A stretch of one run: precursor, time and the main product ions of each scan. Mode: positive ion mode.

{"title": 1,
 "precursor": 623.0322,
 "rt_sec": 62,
 "data": [[540.006, 100], [623.032, 97], [477.989, 37], [558.016, 32], [393.971, 24], [475.994, 21], [455.987, 19], [413.978, 14], [415.972, 13], [541.009, 12], [331.953, 10], [351.960, 8], [289.944, 7], [457.983, 7], [333.949, 6], [373.964, 5], [269.937, 5], [478.987, 5]]}

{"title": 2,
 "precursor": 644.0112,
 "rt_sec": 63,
 "data": [[644.010, 100], [602.029, 33], [641.496, 7], [262.962, 6], [582.009, 6], [455.985, 6], [619.950, 5], [373.876, 5], [460.964, 5], [465.036, 5], [412.979, 5], [430.941, 5], [497.995, 5], [152.982, 5], [393.806, 5], [344.972, 5]]}

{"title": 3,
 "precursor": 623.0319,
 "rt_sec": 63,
 "data": [[540.006, 100], [623.032, 99], [477.989, 39], [558.016, 33], [393.970, 22], [455.987, 21], [475.993, 21], [413.976, 15], [415.972, 14], [331.953, 11], [541.010, 11], [351.959, 9], [289.944, 6], [457.985, 5], [287.947, 4], [373.965, 4], [291.941, 4], [478.985, 4]]}

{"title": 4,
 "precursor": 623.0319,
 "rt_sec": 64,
 "data": [[540.006, 100], [623.031, 92], [477.989, 39], [558.017, 34], [475.994, 22], [393.970, 21], [455.987, 19], [413.976, 14], [415.973, 13], [331.954, 12], [541.008, 12], [351.961, 9], [289.943, 6], [457.984, 6], [478.989, 5], [269.938, 5], [290.929, 4], [559.021, 4]]}

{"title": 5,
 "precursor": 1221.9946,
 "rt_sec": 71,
 "data": [[1221.995, 100], [110.072, 7], [692.854, 7], [593.134, 6], [1218.725, 6], [134.997, 6], [253.145, 6], [643.989, 5], [728.998, 5]]}

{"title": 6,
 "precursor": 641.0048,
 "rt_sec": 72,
 "data": [[602.019, 100], [582.044, 18], [604.021, 15], [140.060, 15], [497.856, 15], [320.041, 14], [332.110, 13], [445.906, 12], [368.099, 11]]}

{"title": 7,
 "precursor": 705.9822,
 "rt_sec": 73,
 "data": [[644.013, 100], [602.022, 38], [705.981, 32], [645.016, 21], [622.031, 17], [582.022, 12], [603.020, 10], [678.016, 6], [454.899, 5], [665.962, 5], [219.018, 5], [224.062, 5], [685.044, 4], [685.971, 4], [422.029, 4]]}

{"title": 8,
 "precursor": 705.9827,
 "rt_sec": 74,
 "data": [[644.014, 100], [705.983, 36], [602.020, 28], [622.036, 20], [645.011, 12], [355.095, 9], [330.963, 7], [292.855, 7], [582.034, 7], [356.080, 6], [353.052, 6], [193.080, 6], [171.116, 6], [317.863, 5], [686.981, 5], [623.023, 5], [529.963, 5], [665.975, 5]]}

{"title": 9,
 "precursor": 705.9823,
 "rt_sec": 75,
 "data": [[644.012, 100], [705.992, 24], [602.013, 22], [622.032, 21], [582.014, 9], [645.026, 6], [583.043, 6], [224.958, 5], [562.005, 5], [160.032, 4], [366.966, 4], [685.974, 4], [646.040, 4]]}

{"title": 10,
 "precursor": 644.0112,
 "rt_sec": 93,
 "data": [[644.007, 100], [602.027, 27], [393.976, 9], [518.004, 7], [455.994, 7], [582.010, 7], [113.996, 7], [637.958, 6], [252.088, 6], [639.964, 6], [603.021, 6], [245.945, 6], [223.957, 5], [227.121, 5], [222.870, 5], [254.934, 5], [382.880, 5], [290.015, 5]]}

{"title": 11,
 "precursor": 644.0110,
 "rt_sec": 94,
 "data": [[644.011, 100], [602.025, 18], [538.019, 8], [619.973, 7], [540.008, 6], [603.035, 6], [255.988, 6], [639.994, 5], [562.015, 5], [617.956, 5], [404.860, 5], [582.011, 5], [362.074, 5], [424.953, 5], [335.983, 5], [391.982, 5], [552.214, 5], [640.981, 5]]}

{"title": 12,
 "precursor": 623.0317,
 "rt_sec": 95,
 "data": [[623.031, 100], [540.005, 98], [477.989, 37], [558.016, 30], [393.971, 20], [475.994, 20], [455.987, 19], [415.973, 12], [541.009, 12], [413.977, 12], [331.953, 11], [351.961, 8], [289.943, 6], [457.982, 6], [287.947, 5], [353.954, 5], [559.020, 4], [395.966, 4]]}

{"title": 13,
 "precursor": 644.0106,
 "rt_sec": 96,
 "data": [[644.013, 100], [602.030, 37], [541.022, 9], [562.004, 9], [105.985, 8], [485.081, 8], [151.114, 7], [340.046, 7], [174.879, 6], [287.019, 6], [428.992, 6], [518.021, 6], [364.872, 6], [542.005, 6], [564.939, 6], [557.924, 6], [396.956, 6], [537.975, 5]]}

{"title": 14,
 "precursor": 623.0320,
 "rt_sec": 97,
 "data": [[540.006, 100], [623.032, 96], [477.989, 41], [558.016, 35], [475.994, 26], [393.970, 24], [455.988, 20], [413.976, 15], [415.973, 14], [331.954, 13], [541.010, 13], [351.960, 9], [289.944, 8], [457.984, 7], [353.954, 5], [478.988, 5], [269.937, 5], [373.965, 5]]}

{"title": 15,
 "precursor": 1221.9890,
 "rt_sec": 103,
 "data": [[1221.992, 100], [644.015, 11], [158.969, 9], [306.222, 7], [175.034, 7], [279.131, 7], [779.987, 7], [715.826, 6], [307.087, 6], [251.117, 6], [408.873, 6], [928.734, 6]]}

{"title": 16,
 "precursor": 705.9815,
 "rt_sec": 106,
 "data": [[644.013, 100], [705.990, 36], [602.034, 27], [645.030, 20], [622.028, 16], [685.985, 11], [582.007, 8], [355.080, 8], [167.037, 7], [499.005, 6], [665.966, 6], [304.890, 5], [455.989, 5], [616.100, 5], [286.004, 4]]}

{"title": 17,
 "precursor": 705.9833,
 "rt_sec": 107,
 "data": [[644.009, 100], [705.977, 36], [622.031, 22], [645.030, 20], [602.025, 20], [603.038, 6], [540.010, 6], [623.034, 6], [612.922, 6], [479.959, 5], [515.861, 5], [334.244, 5], [427.036, 5], [382.804, 4], [454.980, 4]]}

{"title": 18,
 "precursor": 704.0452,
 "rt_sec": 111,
 "data": [[644.015, 100], [602.026, 27], [645.018, 14], [685.980, 10], [582.009, 8], [419.035, 7], [376.014, 6], [408.958, 6], [463.187, 6], [583.010, 6], [418.921, 5], [267.105, 5], [394.859, 5], [296.955, 5], [394.986, 5], [660.016, 5], [700.657, 5]]}

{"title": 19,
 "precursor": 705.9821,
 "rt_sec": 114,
 "data": [[644.012, 100], [602.022, 32], [582.019, 18], [705.981, 16], [645.008, 14], [622.036, 13], [603.001, 9], [540.026, 8], [224.091, 6], [306.953, 5], [643.942, 5], [440.168, 5]]}

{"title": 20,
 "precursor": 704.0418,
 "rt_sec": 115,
 "data": [[644.014, 100], [602.022, 14], [645.017, 9], [685.977, 6], [421.884, 6], [622.032, 5], [545.146, 5], [355.092, 5], [442.853, 5], [359.029, 5], [280.024, 5], [225.045, 4], [340.974, 4], [662.804, 4], [553.974, 4], [456.003, 4]]}

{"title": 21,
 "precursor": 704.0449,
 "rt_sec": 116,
 "data": [[644.014, 100], [602.021, 39], [645.030, 16], [582.018, 11], [359.026, 9], [355.070, 7], [369.129, 7], [373.106, 7], [225.051, 7], [285.012, 7], [316.943, 7], [549.951, 6], [155.014, 6], [358.950, 6], [366.954, 6], [583.041, 6], [226.042, 6], [685.972, 5]]}

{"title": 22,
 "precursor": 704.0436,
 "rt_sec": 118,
 "data": [[644.008, 100], [602.023, 29], [645.009, 12], [360.022, 8], [285.012, 6], [338.205, 6], [660.995, 6], [223.065, 6], [382.750, 5], [549.958, 5], [685.977, 5], [331.943, 5], [225.069, 5], [355.070, 5], [557.896, 5], [430.815, 5], [294.033, 5], [562.017, 5]]}

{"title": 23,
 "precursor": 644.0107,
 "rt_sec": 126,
 "data": [[644.011, 100], [602.021, 46], [335.120, 9], [540.015, 7], [355.214, 7], [216.064, 7], [583.308, 6], [287.947, 6], [186.921, 6], [268.979, 6], [393.982, 6], [414.997, 6], [389.283, 6], [462.996, 5], [371.970, 5], [603.027, 5], [641.001, 5]]}

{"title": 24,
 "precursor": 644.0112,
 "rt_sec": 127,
 "data": [[644.007, 100], [602.014, 20], [562.029, 7], [619.964, 7], [604.024, 7], [480.984, 6], [582.011, 6], [285.029, 5], [309.955, 5], [360.939, 5], [496.937, 5], [287.940, 4], [336.943, 4], [437.221, 4], [331.948, 4], [167.016, 4], [519.998, 4], [603.031, 4]]}

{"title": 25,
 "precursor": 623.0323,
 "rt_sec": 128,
 "data": [[623.031, 100], [540.006, 98], [477.989, 34], [558.016, 29], [393.971, 21], [475.994, 20], [455.988, 20], [413.978, 13], [415.973, 13], [541.007, 12], [331.953, 11], [351.960, 7], [289.944, 6], [457.983, 5], [395.966, 5]]}

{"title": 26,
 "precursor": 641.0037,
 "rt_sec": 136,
 "data": [[602.019, 100], [582.022, 20], [415.174, 16], [603.031, 13], [385.994, 9], [526.907, 9], [295.162, 9], [329.101, 9], [251.939, 9], [350.812, 8], [366.776, 8]]}

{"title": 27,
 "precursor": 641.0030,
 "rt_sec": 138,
 "data": [[602.025, 100], [582.025, 14], [603.028, 13], [328.992, 8], [349.074, 8], [125.989, 8], [289.945, 8], [413.714, 8], [377.113, 8], [499.127, 8], [574.117, 8], [491.850, 7], [287.198, 7], [510.755, 7], [420.805, 7], [516.983, 7], [324.945, 7], [341.230, 7]]}

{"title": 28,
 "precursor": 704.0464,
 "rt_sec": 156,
 "data": [[644.012, 100], [602.013, 16], [645.008, 10], [359.036, 9], [299.065, 8], [143.995, 7], [285.931, 6], [665.959, 6], [582.039, 6], [612.979, 6], [435.868, 6], [399.011, 6], [667.022, 6], [208.969, 5], [685.992, 5], [360.058, 5], [622.020, 5]]}

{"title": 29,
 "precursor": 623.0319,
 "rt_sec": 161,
 "data": [[540.006, 100], [623.031, 95], [477.989, 36], [558.017, 34], [475.993, 24], [393.970, 21], [455.988, 20], [413.977, 14], [541.008, 12], [415.974, 12], [331.954, 10], [351.961, 8], [457.981, 6], [289.943, 5], [353.956, 5], [373.965, 5], [478.988, 4], [395.964, 4]]}

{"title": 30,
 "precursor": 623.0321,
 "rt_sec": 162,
 "data": [[540.006, 100], [623.032, 91], [477.989, 39], [558.017, 32], [475.993, 24], [393.971, 23], [455.988, 20], [413.976, 17], [415.973, 16], [331.955, 13], [541.008, 12], [351.961, 8], [289.944, 8], [457.983, 7], [373.965, 5], [269.937, 5], [478.988, 5], [291.938, 4]]}

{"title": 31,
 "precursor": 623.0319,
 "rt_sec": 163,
 "data": [[540.006, 100], [623.032, 97], [477.989, 39], [558.016, 34], [475.995, 24], [393.971, 21], [455.987, 20], [415.972, 14], [413.976, 13], [331.953, 13], [541.010, 12], [351.960, 10], [289.943, 6], [457.985, 6], [269.937, 5], [353.954, 5], [287.948, 5], [290.927, 4]]}

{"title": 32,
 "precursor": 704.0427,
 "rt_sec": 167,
 "data": [[644.012, 100], [602.022, 20], [645.003, 11], [469.012, 8], [176.073, 8], [217.083, 7], [254.107, 7], [417.033, 7], [299.061, 6], [345.003, 6], [559.161, 6], [686.023, 6], [415.931, 6], [177.160, 6], [331.142, 6], [340.152, 6], [223.064, 5], [411.939, 5]]}

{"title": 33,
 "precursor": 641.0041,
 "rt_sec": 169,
 "data": [[602.023, 100], [603.027, 48], [540.014, 23], [110.105, 14], [641.001, 14], [217.119, 12], [243.063, 12], [472.239, 11], [508.939, 11], [350.946, 11], [582.034, 11], [352.099, 10], [324.865, 9], [446.814, 9], [434.003, 9], [455.226, 9]]}

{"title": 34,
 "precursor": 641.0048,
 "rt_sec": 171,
 "data": [[602.023, 100], [603.019, 23], [540.004, 16], [226.118, 14], [248.976, 13], [582.014, 12], [115.086, 12], [520.014, 10], [517.993, 9], [394.975, 9], [237.219, 9], [442.915, 9], [277.108, 8], [509.942, 8], [283.172, 8], [437.130, 8], [376.094, 7], [538.021, 7]]}

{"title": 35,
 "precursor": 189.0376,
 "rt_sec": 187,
 "data": [[169.034, 100], [151.022, 21], [167.055, 18], [172.085, 11], [116.965, 8], [171.086, 7], [170.031, 7], [168.024, 7], [161.011, 6], [142.159, 5], [149.044, 5]]}

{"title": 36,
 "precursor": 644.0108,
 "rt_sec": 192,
 "data": [[644.008, 100], [602.021, 51], [517.999, 12], [603.023, 10], [541.997, 10], [356.128, 10], [582.009, 10], [399.010, 9], [639.968, 8], [169.133, 7], [110.070, 7], [125.994, 7], [359.141, 6], [326.938, 6], [472.941, 6], [441.211, 6], [604.004, 6], [225.103, 6]]}

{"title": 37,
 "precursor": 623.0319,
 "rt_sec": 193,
 "data": [[540.006, 100], [623.032, 92], [477.989, 39], [558.018, 38], [393.970, 24], [475.993, 22], [455.987, 20], [413.976, 15], [415.974, 15], [331.954, 13], [541.010, 10], [351.960, 9], [289.944, 9], [457.983, 8], [269.938, 6], [373.964, 5], [559.020, 5], [287.947, 5]]}

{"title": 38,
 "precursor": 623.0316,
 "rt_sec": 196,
 "data": [[540.005, 100], [623.031, 95], [477.990, 36], [558.016, 31], [393.972, 23], [475.993, 22], [455.987, 20], [413.977, 14], [415.973, 13], [541.008, 11], [331.954, 11], [351.959, 8], [457.985, 6], [289.943, 5], [269.937, 5], [478.986, 4], [329.957, 4]]}

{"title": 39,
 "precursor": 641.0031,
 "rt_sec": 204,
 "data": [[602.026, 100], [603.023, 14], [582.022, 12], [358.164, 11], [640.996, 10], [188.917, 9], [562.001, 9], [245.030, 9], [185.041, 8], [406.973, 8], [277.051, 8], [622.035, 8], [527.144, 7], [539.980, 7], [361.960, 7], [455.996, 7], [314.928, 7], [608.137, 7]]}

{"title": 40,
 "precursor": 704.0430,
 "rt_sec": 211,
 "data": [[644.010, 100], [645.015, 16], [355.070, 11], [582.017, 10], [359.017, 9], [332.848, 8], [221.021, 8], [225.080, 8], [646.019, 8], [377.139, 8], [452.792, 7], [223.068, 7], [557.210, 7], [195.099, 6], [492.905, 6], [627.835, 6], [176.079, 6], [547.758, 6]]}

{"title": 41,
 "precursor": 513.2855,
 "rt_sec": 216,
 "data": [[245.115, 100], [171.150, 39], [342.182, 35], [472.300, 22], [455.265, 19], [456.264, 17], [227.099, 15], [217.134, 14], [358.214, 14], [199.115, 14], [172.159, 13], [314.187, 12], [126.052, 12], [101.072, 12], [214.911, 10], [208.107, 10], [199.146, 8], [427.280, 8]]}

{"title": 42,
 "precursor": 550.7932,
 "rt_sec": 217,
 "data": [[230.113, 100], [337.220, 21], [155.080, 15], [183.146, 14], [360.187, 14], [235.140, 13], [252.135, 11], [213.088, 11], [338.229, 10], [365.218, 9], [217.134, 8], [236.144, 7], [136.074, 7], [240.168, 6], [264.150, 6], [221.079, 5], [331.219, 5], [189.114, 5]]}

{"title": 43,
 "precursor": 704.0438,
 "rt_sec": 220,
 "data": [[644.010, 100], [602.020, 14], [645.006, 13], [355.066, 9], [193.053, 8], [492.963, 7], [348.978, 7], [176.063, 6], [395.227, 6], [216.868, 6], [378.690, 6], [440.869, 6], [307.261, 6], [269.078, 5], [364.945, 5], [299.056, 5], [358.072, 5], [551.841, 5]]}

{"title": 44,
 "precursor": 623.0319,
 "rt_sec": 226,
 "data": [[540.005, 100], [623.031, 86], [477.988, 35], [558.016, 34], [475.993, 23], [393.971, 22], [455.986, 19], [413.977, 15], [415.972, 13], [331.953, 13], [541.009, 12], [351.960, 9], [289.943, 7], [457.982, 6], [478.987, 6], [329.958, 6], [353.956, 5], [333.948, 4]]}

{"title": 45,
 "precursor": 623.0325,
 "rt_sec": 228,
 "data": [[540.006, 100], [623.032, 84], [477.989, 37], [558.017, 31], [475.994, 22], [455.988, 22], [393.970, 21], [413.976, 14], [415.972, 14], [331.955, 12], [541.009, 12], [351.959, 8], [457.984, 7], [289.944, 7], [373.964, 5], [287.948, 5], [353.955, 5], [329.957, 4]]}

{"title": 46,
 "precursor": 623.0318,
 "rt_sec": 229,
 "data": [[540.007, 100], [623.032, 97], [477.990, 42], [558.018, 35], [475.993, 26], [393.971, 24], [455.988, 24], [413.977, 15], [331.954, 14], [415.971, 13], [541.009, 12], [351.960, 9], [457.984, 8], [289.943, 7], [353.956, 5], [287.947, 5], [395.968, 5], [269.938, 5]]}

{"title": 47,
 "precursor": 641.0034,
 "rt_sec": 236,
 "data": [[602.021, 100], [603.021, 23], [641.000, 16], [622.037, 14], [539.995, 14], [374.932, 13], [487.030, 12], [517.996, 11], [448.976, 11], [524.760, 11], [620.976, 10], [637.972, 9], [452.191, 9], [364.957, 9], [285.103, 8], [319.012, 8], [476.988, 8], [264.984, 8]]}

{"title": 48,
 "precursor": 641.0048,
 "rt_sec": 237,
 "data": [[602.025, 100], [475.517, 20], [641.014, 15], [489.959, 14], [603.013, 14], [322.055, 12], [490.969, 12], [452.154, 11], [416.996, 11], [388.905, 11], [493.574, 11], [243.129, 10], [513.121, 10]]}

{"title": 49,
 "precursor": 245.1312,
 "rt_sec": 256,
 "data": [[228.230, 100], [154.073, 40], [102.094, 26], [202.217, 24], [98.096, 23], [203.008, 20], [105.071, 19], [106.088, 17], [178.081, 17], [215.017, 15], [227.108, 15], [195.085, 15], [228.171, 15]]}

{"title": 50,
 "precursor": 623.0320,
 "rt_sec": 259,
 "data": [[540.006, 100], [623.032, 88], [477.989, 42], [558.016, 35], [475.994, 25], [393.970, 22], [455.988, 18], [415.971, 16], [413.977, 16], [541.008, 12], [331.954, 11], [351.960, 7], [289.944, 6], [457.984, 6], [353.955, 4], [373.964, 4], [395.967, 4], [478.988, 4]]}

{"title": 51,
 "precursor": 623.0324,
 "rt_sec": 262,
 "data": [[540.006, 100], [623.032, 96], [477.990, 40], [558.018, 34], [475.994, 22], [393.971, 22], [455.988, 21], [415.973, 15], [413.978, 14], [541.008, 13], [331.954, 11], [351.960, 9], [289.943, 7], [457.984, 7], [559.018, 5], [478.990, 5], [329.957, 4], [333.951, 4]]}

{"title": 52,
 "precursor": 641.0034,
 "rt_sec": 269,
 "data": [[602.023, 100], [640.996, 39], [540.011, 37], [582.024, 35], [490.986, 19], [266.925, 18], [356.991, 18], [455.986, 17], [431.187, 16], [289.104, 16], [308.061, 16], [389.053, 16], [249.003, 15], [441.031, 15]]}

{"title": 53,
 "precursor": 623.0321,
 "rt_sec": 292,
 "data": [[540.005, 100], [623.031, 96], [477.990, 41], [558.016, 32], [475.994, 23], [393.970, 21], [455.986, 19], [413.978, 15], [415.972, 13], [541.008, 12], [331.953, 11], [351.961, 8], [289.944, 7], [457.983, 6], [478.984, 5], [269.936, 5], [353.957, 4], [373.964, 4]]}

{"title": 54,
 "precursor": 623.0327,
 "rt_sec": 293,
 "data": [[540.006, 100], [623.032, 84], [477.990, 42], [558.016, 33], [475.994, 24], [393.971, 23], [455.988, 19], [415.973, 16], [413.976, 14], [331.954, 13], [541.009, 12], [351.961, 9], [457.984, 8], [289.942, 7], [287.948, 6], [333.950, 5], [291.939, 5], [373.965, 4]]}

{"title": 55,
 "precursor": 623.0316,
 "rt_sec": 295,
 "data": [[540.006, 100], [623.032, 89], [477.990, 38], [558.016, 32], [475.994, 25], [393.971, 23], [455.987, 20], [413.977, 15], [415.971, 14], [541.010, 13], [331.954, 11], [351.961, 9], [457.984, 7], [289.944, 7], [478.988, 6], [329.958, 6], [373.965, 4], [395.966, 4]]}

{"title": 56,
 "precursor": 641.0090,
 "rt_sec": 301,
 "data": [[602.023, 100], [384.030, 33], [319.942, 33], [199.021, 32], [502.108, 31], [299.164, 30], [603.005, 27], [263.035, 27], [600.178, 24]]}

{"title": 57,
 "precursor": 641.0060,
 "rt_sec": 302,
 "data": [[602.022, 100], [125.990, 24], [331.958, 23], [175.025, 20], [228.151, 19], [396.761, 17], [505.032, 17], [269.121, 16], [289.077, 16], [476.158, 15], [285.000, 15], [427.363, 13], [435.018, 13], [280.883, 12], [440.970, 12], [479.197, 12], [560.169, 12], [585.036, 12]]}

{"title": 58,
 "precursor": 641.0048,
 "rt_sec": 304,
 "data": [[602.024, 100], [518.032, 25], [537.206, 22], [133.972, 21], [321.140, 21], [125.989, 19], [639.187, 19], [502.134, 18], [177.033, 18], [256.051, 18], [343.234, 18], [540.990, 18], [375.211, 18], [111.079, 17], [171.063, 17]]}

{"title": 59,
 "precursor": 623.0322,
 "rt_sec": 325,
 "data": [[540.006, 100], [623.031, 88], [477.988, 38], [558.018, 32], [475.994, 22], [393.970, 21], [455.987, 18], [413.975, 13], [331.954, 13], [415.972, 13], [541.008, 10], [289.942, 8], [351.961, 8], [457.985, 6], [373.965, 5], [353.955, 5], [478.987, 4], [269.935, 4]]}

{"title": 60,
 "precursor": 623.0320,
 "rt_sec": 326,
 "data": [[540.006, 100], [623.032, 93], [477.990, 44], [558.017, 31], [393.971, 24], [455.988, 22], [475.993, 22], [413.978, 15], [415.973, 12], [541.010, 11], [331.955, 11], [351.960, 7], [289.944, 7], [457.984, 6], [287.947, 5], [478.980, 5], [290.927, 5], [291.939, 5]]}

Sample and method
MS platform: maXis
Study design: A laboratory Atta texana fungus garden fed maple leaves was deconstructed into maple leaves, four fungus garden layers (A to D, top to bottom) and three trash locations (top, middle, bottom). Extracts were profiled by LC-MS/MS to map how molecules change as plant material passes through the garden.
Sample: method: C18 reversed phase LC, maXis Q-TOF, ESI positive; run type: blank
Study: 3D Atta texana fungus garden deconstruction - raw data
